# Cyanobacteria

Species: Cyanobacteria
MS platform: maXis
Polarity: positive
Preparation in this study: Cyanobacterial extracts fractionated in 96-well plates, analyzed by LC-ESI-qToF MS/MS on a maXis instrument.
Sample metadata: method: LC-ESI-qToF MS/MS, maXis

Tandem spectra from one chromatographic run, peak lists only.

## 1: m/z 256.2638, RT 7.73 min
142.091(44)
163.148(40)
165.071(41)
232.052(34)
256.264(999)

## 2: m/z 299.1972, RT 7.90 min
125.093(45)
129.095(51)
135.049(40)
135.090(38)
149.130(46)
167.145(50)
177.109(51)
181.160(46)
201.105(50)
211.154(39)
220.236(38)
232.151(45)
237.224(86)
238.223(40)
239.902(40)
257.860(45)
258.278(61)
259.284(38)
263.115(39)
279.225(39)
297.197(52)
299.196(999)

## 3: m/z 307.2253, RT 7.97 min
76.049(82)
138.934(74)
158.965(67)
166.095(58)
185.131(101)
218.863(53)
221.105(72)
226.209(67)
236.135(63)
237.108(95)
251.113(67)
259.268(56)
261.214(71)
268.159(61)
288.142(59)
299.953(64)
304.979(56)
305.127(53)
305.157(188)
307.226(999)

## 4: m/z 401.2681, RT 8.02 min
177.050(88)
228.158(186)
293.208(86)
312.190(78)
316.716(71)
337.264(82)
340.925(78)
364.330(96)
399.128(71)
399.239(90)
399.282(61)
399.324(71)
401.264(999)

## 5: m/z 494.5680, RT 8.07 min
226.949(39)
268.299(65)
270.319(69)
330.887(58)
352.955(66)
380.856(57)
413.259(62)
455.423(69)
492.542(52)
494.563(999)

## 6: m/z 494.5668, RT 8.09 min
147.117(64)
161.128(57)
194.930(59)
200.953(65)
204.983(57)
213.085(57)
226.953(62)
227.082(57)
270.308(57)
284.126(73)
288.926(52)
307.198(56)
334.747(70)
338.161(60)
383.234(83)
384.302(57)
420.301(68)
477.339(59)
494.564(999)

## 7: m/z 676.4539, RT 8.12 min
210.153(73)
212.128(82)
221.091(67)
224.165(125)
225.166(113)
226.947(111)
252.121(77)
262.139(207)
267.120(162)
276.158(87)
315.874(80)
316.171(73)
328.084(76)
362.202(80)
376.208(249)
377.209(87)
422.246(232)
503.306(99)
521.309(101)
549.349(99)
550.353(84)
676.451(999)

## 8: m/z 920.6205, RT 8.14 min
178.128(160)
210.149(180)
250.143(132)
251.147(109)
293.195(114)
365.226(99)
377.242(219)
381.210(101)
419.287(384)
420.286(262)
476.313(180)
492.307(109)
532.368(534)
533.373(137)
548.365(343)
562.348(188)
634.397(135)
637.394(132)
650.399(171)
651.411(162)
652.404(120)
920.618(999)

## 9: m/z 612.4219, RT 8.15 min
100.111(145)
101.117(37)
156.138(127)
157.088(87)
178.114(38)
185.079(76)
210.146(35)
262.905(33)
284.186(38)
301.246(52)
311.380(32)
312.180(999)
313.184(153)
409.140(59)
435.176(35)
439.276(32)
451.287(32)
454.332(33)
464.283(35)
464.789(33)
468.228(36)
608.883(39)

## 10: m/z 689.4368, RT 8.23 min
100.109(86)
141.085(90)
175.112(86)
182.152(188)
185.123(80)
210.148(138)
230.040(74)
280.897(102)
286.314(86)
354.168(90)
356.922(76)
362.933(80)
383.286(112)
384.302(88)
405.269(154)
430.910(128)
472.844(86)
475.227(76)
554.839(76)
685.410(78)
687.277(98)
689.433(999)

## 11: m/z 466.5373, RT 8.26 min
107.968(61)
116.055(74)
156.137(202)
159.038(74)
161.010(68)
205.148(57)
242.282(58)
243.955(71)
279.888(62)
287.210(60)
297.168(62)
310.678(71)
326.191(58)
326.683(65)
333.687(84)
334.187(115)
334.707(61)
337.930(61)
357.152(60)
403.994(77)
416.239(68)
466.535(999)

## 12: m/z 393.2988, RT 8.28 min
178.988(62)
194.989(59)
248.208(63)
250.190(35)
262.199(51)
263.168(65)
279.186(56)
291.191(38)
293.242(81)
302.894(53)
305.919(51)
325.903(56)
328.225(58)
346.239(51)
375.289(45)
390.295(53)
391.172(62)
391.263(52)
393.296(999)

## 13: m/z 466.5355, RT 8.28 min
107.966(88)
135.049(94)
153.057(94)
175.036(67)
185.126(85)
218.033(75)
254.963(88)
274.797(111)
304.181(73)
333.674(94)
345.228(75)
354.269(83)
415.123(98)
463.761(83)
466.533(999)

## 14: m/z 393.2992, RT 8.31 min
62.887(51)
173.098(50)
193.087(44)
194.131(42)
196.130(39)
238.905(46)
251.201(41)
260.924(40)
263.164(45)
290.193(43)
291.201(38)
291.265(43)
325.174(48)
332.849(61)
350.198(40)
355.224(57)
362.665(39)
373.736(44)
376.291(49)
391.243(47)
391.395(74)
393.298(999)

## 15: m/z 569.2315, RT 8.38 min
158.967(109)
163.110(78)
220.940(88)
226.945(169)
240.057(88)
247.139(70)
249.932(76)
262.183(100)
291.180(76)
292.911(72)
304.152(88)
332.918(70)
362.931(72)
391.861(86)
466.344(80)
498.883(94)
533.355(88)
553.200(80)
569.229(999)

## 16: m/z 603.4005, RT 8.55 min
100.112(107)
150.086(48)
182.155(90)
197.053(37)
210.148(42)
212.037(46)
213.015(42)
219.156(44)
232.131(42)
250.174(53)
283.160(41)
307.173(45)
365.280(42)
383.293(154)
391.289(42)
405.274(57)
424.288(51)
424.895(46)
512.934(40)
583.397(40)
587.538(40)
603.396(999)

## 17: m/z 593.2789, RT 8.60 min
220.937(90)
263.135(63)
288.923(94)
423.379(60)
447.219(97)
461.235(172)
462.266(64)
463.268(64)
477.264(76)
494.589(57)
505.219(67)
507.495(87)
513.824(58)
517.244(72)
533.258(223)
533.314(70)
534.274(60)
536.265(61)
547.222(66)
567.272(58)
591.381(106)
593.277(999)

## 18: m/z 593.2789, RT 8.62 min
158.964(22)
293.146(20)
413.186(21)
447.221(28)
451.219(20)
457.200(23)
460.228(48)
461.229(25)
487.250(25)
492.254(29)
505.220(51)
519.234(27)
524.913(20)
533.079(30)
533.255(127)
534.251(116)
551.128(22)
551.292(21)
561.267(26)
562.361(28)
591.212(23)
593.276(999)

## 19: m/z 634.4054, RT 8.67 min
158.964(140)
185.085(66)
210.148(150)
220.934(111)
224.928(76)
225.074(309)
226.080(69)
226.949(276)
236.132(61)
272.111(70)
279.142(78)
282.906(64)
283.247(70)
352.169(128)
353.180(59)
362.931(83)
539.436(66)
571.205(66)
589.123(62)
590.448(75)
599.355(122)
634.406(999)

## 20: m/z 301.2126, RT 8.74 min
123.106(41)
126.137(38)
135.051(39)
137.134(56)
149.135(42)
159.139(37)
194.953(59)
201.188(39)
240.244(89)
241.241(45)
257.252(116)
258.209(48)
258.251(413)
259.250(97)
263.128(38)
275.262(42)
276.263(87)
298.312(41)
299.161(38)
299.315(53)
301.210(999)

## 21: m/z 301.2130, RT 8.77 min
95.084(55)
104.080(37)
117.091(35)
131.111(39)
136.115(36)
149.135(34)
151.152(34)
153.034(39)
219.207(34)
239.236(81)
240.239(121)
241.243(39)
257.246(214)
258.251(424)
259.254(63)
260.263(31)
273.179(36)
275.253(36)
276.260(101)
281.271(32)
299.310(32)
301.211(999)

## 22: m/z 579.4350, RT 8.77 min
69.028(71)
119.007(65)
165.088(90)
173.129(76)
190.051(71)
218.273(62)
247.074(66)
259.162(63)
292.197(62)
295.099(68)
301.213(956)
301.686(68)
302.213(79)
315.164(70)
342.243(65)
365.292(74)
387.265(71)
491.258(60)
511.336(68)
551.236(65)
577.285(70)
579.434(999)

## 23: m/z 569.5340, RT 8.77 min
111.061(99)
111.117(95)
115.054(106)
127.095(97)
131.096(93)
147.088(88)
226.949(86)
239.225(95)
241.199(93)
271.251(97)
301.209(373)
302.217(137)
313.179(188)
313.207(106)
313.292(93)
317.189(166)
328.207(113)
411.219(95)
551.433(99)
551.521(219)
566.367(102)
569.533(999)

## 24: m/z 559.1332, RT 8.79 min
109.098(24)
181.131(21)
215.100(27)
224.057(22)
232.127(24)
235.118(27)
275.179(20)
292.265(21)
301.113(22)
301.211(999)
302.217(232)
303.215(54)
309.112(21)
372.104(21)
374.101(23)
399.355(21)
403.038(22)
516.108(23)
521.349(21)
543.051(22)
555.844(30)
559.132(506)

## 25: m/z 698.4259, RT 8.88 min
371.180(112)
386.270(82)
395.268(119)
424.886(94)
430.911(110)
442.181(84)
456.204(82)
484.229(195)
485.242(152)
486.230(129)
513.267(92)
522.339(120)
540.288(109)
541.302(95)
554.311(97)
588.561(94)
612.316(84)
612.361(122)
616.345(82)
624.346(179)
665.428(82)
698.419(999)

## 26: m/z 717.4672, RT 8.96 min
72.011(77)
174.152(77)
175.834(80)
182.154(108)
183.161(80)
210.151(102)
226.950(64)
226.977(103)
239.844(77)
255.083(77)
301.214(157)
316.061(65)
335.235(67)
383.294(146)
384.295(64)
405.266(115)
419.293(88)
451.815(74)
473.272(84)
673.420(134)
715.455(103)
717.461(999)

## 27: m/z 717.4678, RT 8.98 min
122.925(33)
182.152(184)
183.175(32)
210.149(168)
286.068(34)
301.212(72)
302.215(44)
313.174(32)
333.092(32)
378.901(30)
383.293(91)
405.274(54)
406.081(33)
406.289(30)
467.338(37)
522.304(36)
534.851(31)
649.451(32)
714.396(74)
715.278(31)
715.417(31)
717.466(999)

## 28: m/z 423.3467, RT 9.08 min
102.088(28)
133.085(25)
140.053(25)
157.104(39)
163.150(31)
173.098(29)
175.115(36)
204.177(49)
205.048(26)
226.949(29)
263.179(30)
288.921(65)
296.941(29)
315.213(28)
317.138(25)
320.154(25)
345.209(29)
369.220(37)
376.237(28)
418.287(36)
421.326(25)
423.344(999)

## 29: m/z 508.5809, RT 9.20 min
215.118(127)
306.898(94)
306.932(87)
370.074(92)
375.207(83)
421.215(96)
443.138(114)
453.306(92)
494.518(92)
506.552(76)
508.578(999)

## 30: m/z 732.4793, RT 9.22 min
210.149(121)
226.951(107)
277.178(88)
377.242(184)
407.278(84)
430.922(105)
438.278(106)
447.282(312)
448.282(137)
504.303(121)
514.365(151)
560.369(400)
561.367(86)
576.357(137)
590.344(112)
591.334(88)
592.800(86)
632.385(186)
633.392(127)
634.403(83)
665.378(82)
732.479(999)

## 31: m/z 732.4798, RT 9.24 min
184.080(71)
226.953(114)
232.133(86)
264.158(80)
368.172(79)
391.211(72)
406.278(85)
447.280(158)
448.279(178)
463.291(74)
494.573(120)
504.310(108)
515.364(89)
560.365(211)
561.364(89)
576.351(104)
632.386(115)
634.405(104)
635.409(65)
665.378(168)
730.477(75)
732.475(999)

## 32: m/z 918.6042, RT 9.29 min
206.064(527)
226.949(516)
243.939(439)
252.873(417)
395.237(417)
420.032(406)
439.201(472)
473.822(417)
522.363(659)
566.878(461)
632.380(999)
633.393(714)
646.820(483)
651.263(439)
656.796(538)
708.990(494)
761.448(428)
790.023(714)
833.013(527)
845.520(439)
860.942(483)
918.602(604)

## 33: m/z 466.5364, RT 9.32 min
102.072(18)
138.888(16)
145.103(17)
166.092(16)
179.095(18)
184.882(15)
243.213(14)
253.060(14)
264.930(15)
295.150(14)
338.267(15)
341.190(15)
360.443(15)
383.311(19)
388.237(15)
424.338(17)
427.015(14)
430.795(15)
462.527(14)
463.760(15)
464.352(14)
466.534(999)

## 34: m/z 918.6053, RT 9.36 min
90.072(45)
197.092(52)
226.951(119)
226.985(47)
251.144(57)
260.123(114)
278.137(101)
333.248(50)
360.181(61)
378.183(87)
395.252(55)
505.276(57)
579.844(51)
620.387(48)
632.387(999)
633.388(426)
634.399(99)
635.399(64)
769.612(48)
829.734(47)
844.526(58)
918.598(519)

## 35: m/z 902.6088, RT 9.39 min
210.141(165)
212.165(82)
226.955(278)
234.151(111)
236.094(104)
260.125(132)
261.149(80)
278.134(122)
360.178(109)
362.932(130)
363.192(159)
377.243(115)
378.187(91)
395.256(222)
505.271(107)
521.358(82)
632.386(999)
632.466(83)
633.387(374)
634.388(184)
832.260(91)
902.605(421)

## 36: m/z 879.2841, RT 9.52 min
116.048(26)
128.143(25)
158.962(36)
163.001(28)
172.116(122)
173.119(46)
174.109(32)
286.037(72)
288.034(42)
449.112(23)
470.674(28)
470.918(31)
471.105(999)
472.108(244)
473.100(576)
474.105(182)
475.097(117)
476.104(68)
571.061(27)
674.439(23)
770.791(23)
811.753(25)

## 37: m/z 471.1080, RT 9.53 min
116.054(57)
128.145(21)
162.909(12)
171.038(16)
172.116(175)
173.120(21)
174.113(21)
186.227(14)
191.153(13)
200.950(13)
217.950(15)
260.045(13)
268.023(43)
286.037(51)
288.034(13)
318.011(13)
350.835(17)
396.057(13)
431.172(20)
467.553(34)
468.541(52)
471.107(999)

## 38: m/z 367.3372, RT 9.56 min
96.099(85)
105.072(98)
111.120(72)
117.076(74)
123.117(90)
129.077(89)
143.086(81)
145.104(183)
146.099(90)
159.118(83)
159.141(76)
174.139(72)
187.148(96)
207.205(89)
208.215(68)
227.190(85)
259.247(83)
266.172(72)
270.917(83)
273.274(70)
287.274(68)
367.336(999)

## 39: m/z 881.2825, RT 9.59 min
116.057(44)
128.140(45)
171.116(42)
172.116(144)
173.121(63)
210.146(81)
211.151(81)
271.985(44)
286.044(85)
288.033(40)
361.240(40)
376.059(40)
397.152(43)
417.209(49)
455.299(40)
471.104(999)
472.105(252)
473.101(569)
474.100(213)
475.102(133)
476.097(50)
559.221(42)

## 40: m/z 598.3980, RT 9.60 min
158.960(46)
176.027(78)
184.889(54)
226.950(120)
237.166(47)
238.901(46)
271.152(44)
274.229(47)
420.982(46)
430.918(44)
483.781(55)
563.853(49)
569.315(55)
575.840(47)
587.415(86)
587.905(81)
588.402(47)
595.913(54)
596.360(71)
596.422(91)
596.686(54)
598.397(999)

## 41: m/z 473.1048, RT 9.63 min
116.054(125)
128.143(33)
172.114(352)
173.119(30)
175.119(37)
200.956(33)
218.912(34)
219.902(33)
226.216(30)
268.026(37)
273.073(47)
286.038(94)
288.028(60)
298.033(31)
356.253(30)
378.847(34)
395.945(35)
432.759(31)
441.384(38)
471.104(999)
471.329(59)
473.102(995)

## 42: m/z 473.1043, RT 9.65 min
116.052(211)
172.114(459)
173.117(261)
181.080(64)
270.018(84)
286.035(130)
298.228(82)
395.149(68)
397.152(79)
405.334(63)
406.333(68)
406.401(84)
453.009(63)
470.280(91)
470.569(66)
471.103(999)
471.329(98)
473.099(802)

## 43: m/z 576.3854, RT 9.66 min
177.114(77)
226.948(120)
262.221(51)
288.912(51)
346.778(56)
358.846(52)
436.381(54)
442.874(43)
481.556(52)
488.974(51)
516.849(55)
561.139(83)
566.389(96)
573.397(164)
573.474(58)
574.404(84)
574.456(48)
576.383(999)

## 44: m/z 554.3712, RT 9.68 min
109.100(79)
185.892(66)
221.141(96)
270.216(72)
298.311(89)
328.722(68)
334.143(76)
339.978(138)
355.213(70)
420.884(153)
430.894(72)
439.179(85)
443.868(72)
473.367(79)
475.452(72)
485.289(85)
494.513(87)
518.829(91)
523.327(94)
543.367(93)
552.400(72)
554.371(999)

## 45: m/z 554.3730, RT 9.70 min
135.086(73)
145.099(79)
163.113(95)
177.112(88)
199.110(60)
206.167(65)
216.917(59)
226.162(82)
226.956(90)
253.278(65)
280.884(64)
320.041(65)
393.246(70)
406.346(62)
486.953(65)
515.250(74)
530.469(64)
543.363(70)
551.494(68)
551.910(71)
552.372(60)
554.370(999)

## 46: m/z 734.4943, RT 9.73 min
226.950(92)
266.135(56)
278.176(74)
322.147(54)
333.251(57)
401.281(74)
406.285(121)
438.263(75)
447.283(203)
514.361(71)
532.369(95)
535.354(71)
560.368(230)
561.376(123)
590.340(64)
605.391(57)
632.387(85)
633.394(108)
634.397(67)
635.407(78)
732.477(80)
734.493(999)

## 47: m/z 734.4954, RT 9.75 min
220.167(132)
226.950(127)
278.172(69)
333.255(72)
362.927(82)
377.244(76)
438.268(87)
447.285(193)
448.283(94)
494.573(80)
514.359(85)
533.378(85)
544.337(88)
560.370(166)
561.365(227)
577.362(104)
578.367(76)
590.337(120)
632.392(79)
633.395(126)
634.395(171)
734.494(999)

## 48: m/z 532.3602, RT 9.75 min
133.086(65)
158.961(65)
329.247(80)
330.241(129)
336.250(95)
341.839(64)
382.269(64)
396.236(76)
465.219(184)
471.794(96)
493.074(91)
508.349(87)
521.366(167)
521.874(84)
529.363(142)
529.423(78)
529.890(111)
530.390(138)
530.430(69)
530.528(156)
530.719(80)
532.358(999)

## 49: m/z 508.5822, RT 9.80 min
121.063(29)
210.116(37)
228.235(30)
232.140(41)
256.265(26)
268.302(29)
276.151(29)
301.894(30)
318.796(30)
358.285(27)
362.222(26)
373.048(29)
373.210(30)
397.234(37)
403.295(26)
442.333(33)
462.797(29)
465.335(37)
471.105(35)
491.232(27)
506.313(26)
508.582(999)

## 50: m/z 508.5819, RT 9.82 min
155.097(26)
156.137(23)
158.964(34)
166.092(29)
174.113(25)
215.960(23)
218.924(23)
232.127(25)
256.268(40)
263.125(29)
327.173(25)
336.252(29)
373.228(26)
382.038(31)
441.329(29)
444.149(24)
461.303(30)
483.340(27)
499.848(25)
500.850(26)
506.555(30)
508.581(999)

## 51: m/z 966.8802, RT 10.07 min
158.963(71)
226.952(135)
228.016(70)
235.152(65)
379.208(70)
402.312(66)
409.381(75)
413.256(75)
492.554(126)
493.542(88)
494.565(999)
495.299(816)
495.357(71)
495.572(386)
496.304(188)
496.574(88)
497.308(92)
498.822(79)
587.777(63)
645.128(81)
684.849(71)
966.891(243)

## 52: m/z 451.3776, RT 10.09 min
158.966(23)
226.944(25)
239.176(25)
243.937(23)
312.200(25)
312.974(25)
313.174(25)
324.809(25)
336.126(27)
363.325(30)
381.295(50)
382.300(23)
393.060(30)
396.481(29)
407.017(25)
413.269(103)
417.414(27)
432.988(25)
433.278(30)
448.389(23)
449.272(42)
451.377(999)

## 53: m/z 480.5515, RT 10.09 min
184.887(47)
235.173(41)
242.924(41)
270.315(37)
366.698(52)
391.271(45)
413.266(29)
414.266(33)
433.333(41)
439.137(57)
441.135(83)
441.745(43)
464.323(42)
477.314(43)
478.537(49)
480.550(999)

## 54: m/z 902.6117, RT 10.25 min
158.963(114)
226.950(271)
262.136(172)
343.884(112)
362.192(157)
390.240(93)
430.921(123)
464.893(93)
489.295(164)
508.598(93)
616.391(999)
617.394(301)
622.838(101)
626.648(93)
632.376(161)
634.876(239)
676.897(97)
688.431(103)
702.853(131)
770.845(131)
802.677(105)
902.607(801)

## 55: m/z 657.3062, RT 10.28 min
148.097(76)
174.944(84)
200.957(76)
226.954(198)
250.877(64)
252.880(74)
255.084(74)
316.912(67)
374.263(79)
385.869(64)
431.391(77)
456.846(106)
467.537(69)
470.204(65)
471.146(67)
498.916(86)
520.882(77)
586.286(104)
589.844(74)
620.928(104)
622.372(69)
657.303(999)

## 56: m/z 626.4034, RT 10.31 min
158.963(84)
178.125(128)
219.093(80)
222.873(78)
284.818(78)
303.117(89)
311.286(110)
340.360(130)
346.287(87)
347.214(84)
352.891(108)
357.156(87)
388.854(78)
420.898(76)
443.839(108)
456.342(76)
461.916(78)
492.552(76)
599.405(97)
623.327(102)
624.624(117)
626.401(999)

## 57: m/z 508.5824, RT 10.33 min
208.212(14)
226.950(18)
235.115(13)
256.265(16)
256.303(15)
270.315(13)
284.296(14)
301.852(12)
306.897(23)
371.159(25)
398.838(12)
451.355(12)
461.103(18)
465.349(14)
482.820(12)
485.364(14)
490.499(13)
501.817(18)
502.272(13)
503.803(13)
506.567(35)
508.581(999)

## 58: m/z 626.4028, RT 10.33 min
156.137(64)
226.954(76)
273.084(64)
285.106(69)
288.920(65)
289.929(60)
302.185(64)
303.119(94)
311.297(57)
340.346(127)
364.286(55)
424.900(81)
464.325(82)
536.592(60)
549.383(79)
554.372(79)
557.440(50)
563.306(60)
622.634(60)
623.454(50)
624.654(76)
626.402(999)

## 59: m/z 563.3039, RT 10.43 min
158.967(87)
226.951(108)
294.939(122)
362.925(122)
430.912(77)
433.204(117)
434.244(60)
435.253(145)
435.729(51)
436.282(74)
447.212(87)
448.217(68)
461.224(55)
462.240(95)
466.370(51)
508.291(55)
517.254(51)
533.258(54)
534.272(65)
535.295(119)
561.283(175)
563.302(999)

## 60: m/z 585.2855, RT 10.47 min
90.979(62)
106.951(69)
226.953(88)
242.927(182)
252.879(63)
294.938(62)
309.210(75)
326.345(54)
362.925(54)
368.265(64)
379.919(85)
388.860(73)
447.897(63)
453.870(67)
472.761(57)
529.629(63)
544.290(81)
554.387(66)
582.369(67)
582.606(75)
583.299(64)
585.282(999)

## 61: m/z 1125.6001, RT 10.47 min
216.240(31)
226.952(126)
294.945(64)
362.912(33)
404.802(29)
430.914(36)
466.546(30)
514.803(34)
563.154(39)
563.301(999)
564.304(447)
565.310(73)
568.220(34)
607.029(31)
635.331(56)
636.315(29)
637.425(42)
720.669(30)
738.658(29)
751.921(35)
931.256(31)
1073.240(39)

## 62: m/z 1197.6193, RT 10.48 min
158.962(77)
226.958(192)
242.930(79)
242.973(81)
363.931(66)
430.340(70)
447.915(70)
515.916(86)
561.279(77)
562.296(135)
563.301(999)
564.302(267)
565.298(90)
567.797(72)
568.908(68)
635.316(594)
636.324(461)
637.328(117)
1002.192(108)
1088.676(72)
1099.209(68)
1152.706(75)

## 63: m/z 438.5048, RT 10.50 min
185.898(50)
186.881(64)
242.290(56)
270.311(57)
302.163(69)
340.355(104)
367.810(56)
371.185(66)
402.239(63)
438.503(999)
